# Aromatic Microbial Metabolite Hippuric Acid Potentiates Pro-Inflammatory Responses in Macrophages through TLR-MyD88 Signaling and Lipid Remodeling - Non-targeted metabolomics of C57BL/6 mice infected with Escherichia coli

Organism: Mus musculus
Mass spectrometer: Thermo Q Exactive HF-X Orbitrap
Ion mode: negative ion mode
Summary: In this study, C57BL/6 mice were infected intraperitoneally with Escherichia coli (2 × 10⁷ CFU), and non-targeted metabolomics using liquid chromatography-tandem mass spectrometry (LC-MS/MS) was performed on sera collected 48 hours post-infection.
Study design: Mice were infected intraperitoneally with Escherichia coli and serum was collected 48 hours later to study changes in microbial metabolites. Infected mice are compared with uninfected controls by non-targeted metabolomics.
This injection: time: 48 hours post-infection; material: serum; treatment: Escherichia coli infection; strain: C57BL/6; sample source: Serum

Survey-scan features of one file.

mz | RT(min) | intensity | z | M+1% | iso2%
93.0346 | 7.11 | 3.2e6 | - | - | -
239.0037 | 7.11 | 1.6e6 | - | - | -
316.9809 | 7.11 | 9.2e5 | - | - | -
334.9916 | 7.11 | 6.4e5 | - | - | -
238.0074 | 7.11 | 4.2e5 | - | - | -
171.0299 | 7.11 | 4.2e5 | - | - | -
96.9767 | 7.11 | 3.2e5 | - | - | -
287.9116 | 7.11 | 2.8e5 | - | - | -
652.1359 | 7.11 | 2.5e5 | 1 | 38 | -
315.9846 | 7.11 | 2.2e5 | - | - | -
91.0221 | 7.13 | 2.0e6 | - | - | -
173.0091 | 7.13 | 1.7e6 | - | - | -
269.0547 | 7.13 | 1.2e6 | 1 | 10 | 29
212.0235 | 7.13 | 8.3e5 | - | - | -
157.0869 | 7.15 | 1.4e6 | 1 | 8 | -
108.0504 | 7.15 | 3.5e5 | - | - | -
189.0403 | 7.15 | 2.8e5 | - | - | -
143.0461 | 7.15 | 2.7e5 | - | - | -
181.0289 | 7.17 | 7.4e5 | - | - | -
362.1030 | 7.17 | 6.3e5 | - | - | -
155.1077 | 7.17 | 4.2e5 | - | - | -
253.0849 | 7.17 | 4.2e5 | - | - | -
262.0252 | 7.17 | 2.8e5 | - | - | -
162.8391 | 7.19 | 3.2e6 | - | - | -
160.8420 | 7.19 | 2.9e6 | - | - | -
197.8080 | 7.19 | 2.9e6 | - | - | -
195.8108 | 7.19 | 2.0e6 | - | - | -
187.0724 | 7.19 | 1.9e6 | - | - | -
199.8050 | 7.19 | 1.4e6 | - | - | -
122.0854 | 7.19 | 1.1e6 | - | - | -
189.0349 | 7.19 | 9.6e5 | - | - | -
235.0824 | 7.19 | 6.5e5 | - | - | -
124.9913 | 7.19 | 3.2e5 | - | - | -
172.9915 | 7.19 | 3.1e5 | - | - | -
219.0193 | 7.19 | 2.3e5 | - | - | -
184.0710 | 7.19 | 2.2e5 | - | - | -
187.0379 | 7.20 | 2.8e6 | - | - | -
163.0248 | 7.20 | 2.2e6 | 1 | 4 | -
255.0350 | 7.20 | 1.1e6 | 1 | 6 | -
132.0301 | 7.20 | 8.9e5 | - | - | -
96.9770 | 7.20 | 5.9e5 | - | - | -
151.0611 | 7.20 | 4.4e5 | - | - | -
103.0036 | 7.20 | 3.3e5 | - | - | -
209.0667 | 7.20 | 3.2e5 | - | - | -
96.9671 | 7.20 | 3.1e5 | - | - | -
254.0387 | 7.20 | 2.7e5 | - | - | -
287.1250 | 7.20 | 2.1e5 | - | - | -
93.0346 | 7.22 | 2.9e6 | - | - | -
167.0133 | 7.22 | 7.0e5 | - | - | -
333.0124 | 7.22 | 3.7e5 | - | - | -
98.9686 | 7.22 | 2.7e5 | - | - | -
363.1200 | 7.22 | 2.0e5 | - | - | -
343.0784 | 7.24 | 1.5e6 | 1 | 15 | -
245.0003 | 7.24 | 6.2e5 | - | - | -
114.0196 | 7.24 | 4.6e5 | - | - | -
304.0159 | 7.24 | 2.9e5 | - | - | -
246.9973 | 7.24 | 2.4e5 | - | - | -
122.0854 | 7.26 | 1.8e6 | - | - | -
136.8916 | 7.26 | 1.1e6 | - | - | -
97.9731 | 7.26 | 7.7e5 | - | - | -
263.0997 | 7.26 | 2.2e5 | - | - | -
84.0091 | 7.28 | 1.5e6 | - | - | -
220.0827 | 7.28 | 1.0e6 | 1 | 7 | -
70.9460 | 7.28 | 9.3e5 | - | - | -
650.1403 | 7.28 | 7.6e5 | - | - | -
178.0543 | 7.28 | 3.9e5 | - | - | -
497.0767 | 7.28 | 3.3e5 | - | - | -
100.9710 | 7.28 | 2.1e5 | - | - | -
72.9431 | 7.30 | 7.7e5 | - | - | -
132.8678 | 7.30 | 5.6e5 | - | - | -
152.0483 | 7.30 | 2.6e5 | - | - | -
163.8403 | 7.30 | 2.1e5 | - | - | -
210.9317 | 7.32 | 3.9e6 | - | - | -
452.1194 | 7.32 | 6.9e5 | 1 | 13 | 38
289.0697 | 7.32 | 2.9e5 | - | - | -
96.9725 | 7.32 | 2.5e5 | - | - | -
201.1246 | 7.32 | 2.3e5 | - | - | -
96.9630 | 7.32 | 2.2e5 | - | - | -
187.0193 | 7.32 | 2.2e5 | - | - | -
306.0129 | 7.32 | 2.0e5 | - | - | -
134.8946 | 7.34 | 3.6e6 | - | - | -
129.0193 | 7.34 | 3.5e6 | 1 | 4 | -
191.0198 | 7.34 | 2.9e6 | 1 | 6 | -
89.0244 | 7.34 | 2.5e6 | - | - | -
290.0883 | 7.34 | 1.9e6 | 1 | 11 | -
114.0560 | 7.34 | 1.8e6 | - | - | -
177.0405 | 7.34 | 9.2e5 | - | - | -
185.0222 | 7.34 | 6.8e5 | - | - | -
96.9717 | 7.34 | 5.4e5 | - | - | -
290.0705 | 7.34 | 5.4e5 | - | - | -
248.0345 | 7.34 | 3.7e5 | 2 | 35 | -
135.8947 | 7.34 | 3.6e5 | - | - | -
207.0510 | 7.34 | 3.5e5 | - | - | -
274.1298 | 7.34 | 3.0e5 | - | - | -
200.0565 | 7.34 | 2.6e5 | - | - | -
189.0404 | 7.34 | 2.4e5 | - | - | -
259.1188 | 7.34 | 2.2e5 | - | - | -
416.1425 | 7.34 | 2.1e5 | - | - | -
162.0230 | 7.34 | 2.1e5 | - | - | -
87.0088 | 7.35 | 1.1e6 | - | - | -
162.8391 | 7.35 | 1.1e6 | - | - | -
160.8420 | 7.35 | 8.2e5 | - | - | -
195.8108 | 7.35 | 8.1e5 | - | - | -
229.0485 | 7.35 | 6.0e5 | - | - | -
173.0819 | 7.35 | 5.6e5 | - | - | -
269.0143 | 7.35 | 3.7e5 | - | - | -
390.9816 | 7.35 | 3.0e5 | - | - | -
346.9918 | 7.35 | 2.9e5 | - | - | -
155.0714 | 7.35 | 2.4e5 | - | - | -
231.0455 | 7.35 | 2.3e5 | - | - | -
93.0346 | 7.37 | 4.0e6 | - | - | -
91.0221 | 7.37 | 2.1e6 | - | - | -
152.9958 | 7.37 | 4.3e5 | - | - | -
287.0523 | 7.39 | 4.1e6 | 1 | 10 | -
111.0200 | 7.39 | 2.0e6 | 1 | 4 | -
194.9058 | 7.39 | 9.0e5 | - | - | -
140.0716 | 7.39 | 2.3e5 | - | - | -
89.0245 | 7.41 | 2.2e6 | - | - | -
101.0608 | 7.41 | 1.4e6 | - | - | -
87.0451 | 7.41 | 1.1e6 | - | - | -
324.0726 | 7.41 | 1.0e6 | 1 | 16 | -
191.0562 | 7.43 | 5.3e5 | - | - | -
313.0567 | 7.43 | 2.9e5 | - | - | -
135.0341 | 7.43 | 2.9e5 | - | - | -
309.0636 | 7.43 | 2.8e5 | - | - | -
337.0950 | 7.43 | 2.4e5 | - | - | -
295.0842 | 7.43 | 2.4e5 | - | - | -
91.0221 | 7.45 | 2.5e6 | - | - | -
239.0038 | 7.45 | 2.1e6 | 1 | 4 | 3
120.0698 | 7.45 | 1.7e6 | - | - | -
75.0088 | 7.45 | 1.5e6 | - | - | -
315.9847 | 7.45 | 7.4e5 | - | - | -
193.0718 | 7.45 | 5.7e5 | - | - | -
317.9802 | 7.45 | 3.2e5 | - | - | -
412.9690 | 7.45 | 2.5e5 | - | - | -
278.0704 | 7.45 | 2.4e5 | - | - | -
316.9810 | 7.47 | 3.2e6 | - | - | -
278.0566 | 7.47 | 1.4e6 | 1 | 9 | 29
394.9584 | 7.47 | 7.9e5 | 1 | 16 | 10
271.0673 | 7.47 | 4.7e5 | - | - | -
145.0506 | 7.47 | 4.7e5 | - | - | -
393.9621 | 7.47 | 2.2e5 | - | - | -
136.0332 | 7.49 | 2.7e6 | - | - | -
334.9918 | 7.49 | 1.3e6 | 1 | 9 | 6
308.9954 | 7.49 | 7.0e5 | - | - | -
288.1454 | 7.49 | 5.6e5 | - | - | -
238.0074 | 7.49 | 5.4e5 | - | - | -
346.1179 | 7.49 | 2.5e5 | - | - | -
139.9845 | 7.50 | 2.2e6 | - | - | -
157.1234 | 7.50 | 2.2e6 | - | - | -
194.9059 | 7.50 | 1.2e6 | - | - | -
76.9701 | 7.50 | 1.1e6 | - | - | -
197.8080 | 7.50 | 3.2e5 | - | - | -
299.0232 | 7.50 | 2.8e5 | - | - | -
333.9954 | 7.50 | 2.8e5 | - | - | -
293.0688 | 7.50 | 2.5e5 | - | - | -
174.9567 | 7.52 | 7.4e5 | - | - | -
495.1837 | 7.52 | 2.8e5 | - | - | -
211.0014 | 7.54 | 3.6e6 | 1 | 5 | -
143.1077 | 7.54 | 2.3e6 | - | - | -
303.0584 | 7.54 | 1.7e6 | 1 | 11 | -
101.0608 | 7.54 | 1.6e6 | - | - | -
87.0451 | 7.54 | 1.2e6 | - | - | -
230.1035 | 7.54 | 8.2e5 | 1 | 12 | -
172.9579 | 7.54 | 7.6e5 | - | - | -
84.0091 | 7.56 | 1.9e6 | - | - | -
194.9059 | 7.56 | 1.5e6 | - | - | -
179.0561 | 7.56 | 1.2e6 | 1 | 6 | -
168.0180 | 7.56 | 1.1e6 | - | - | -
379.0299 | 7.56 | 9.0e5 | 1 | 14 | -
96.9773 | 7.56 | 7.6e5 | - | - | -
246.0984 | 7.56 | 5.6e5 | 1 | 14 | -
272.8834 | 7.56 | 3.2e5 | - | - | -
138.0196 | 7.58 | 3.1e6 | - | - | -
91.0221 | 7.58 | 2.6e6 | - | - | -
149.0455 | 7.58 | 1.5e6 | 1 | 4 | -
333.0691 | 7.58 | 3.8e5 | - | - | -
195.9059 | 7.58 | 2.4e5 | - | - | -
168.0776 | 7.60 | 1.0e6 | 1 | 9 | 7
167.0175 | 7.60 | 7.4e5 | - | - | -
190.0510 | 7.60 | 4.8e5 | - | - | -
213.0076 | 7.60 | 3.4e5 | - | - | -
378.1091 | 7.60 | 3.4e5 | - | - | -
167.0049 | 7.60 | 2.5e5 | - | - | -
167.0177 | 7.62 | 1.5e6 | - | - | -
165.0193 | 7.62 | 3.8e5 | - | - | -
166.0512 | 7.62 | 2.4e5 | - | - | -
357.0316 | 7.64 | 2.9e6 | 1 | 13 | -
189.0030 | 7.64 | 7.6e5 | - | - | -
174.9566 | 7.64 | 7.3e5 | - | - | -
167.0377 | 7.64 | 4.2e5 | - | - | -
167.0276 | 7.64 | 3.4e5 | 1 | 18 | 62
266.9464 | 7.64 | 2.8e5 | - | - | -
167.0345 | 7.64 | 2.4e5 | - | - | -
125.0008 | 7.64 | 2.4e5 | - | - | -
343.0783 | 7.64 | 2.3e5 | - | - | -
157.1234 | 7.65 | 2.3e6 | - | - | -
115.0764 | 7.65 | 1.8e6 | - | - | -
336.0469 | 7.65 | 1.1e6 | - | - | -
335.0588 | 7.65 | 3.0e5 | - | - | -
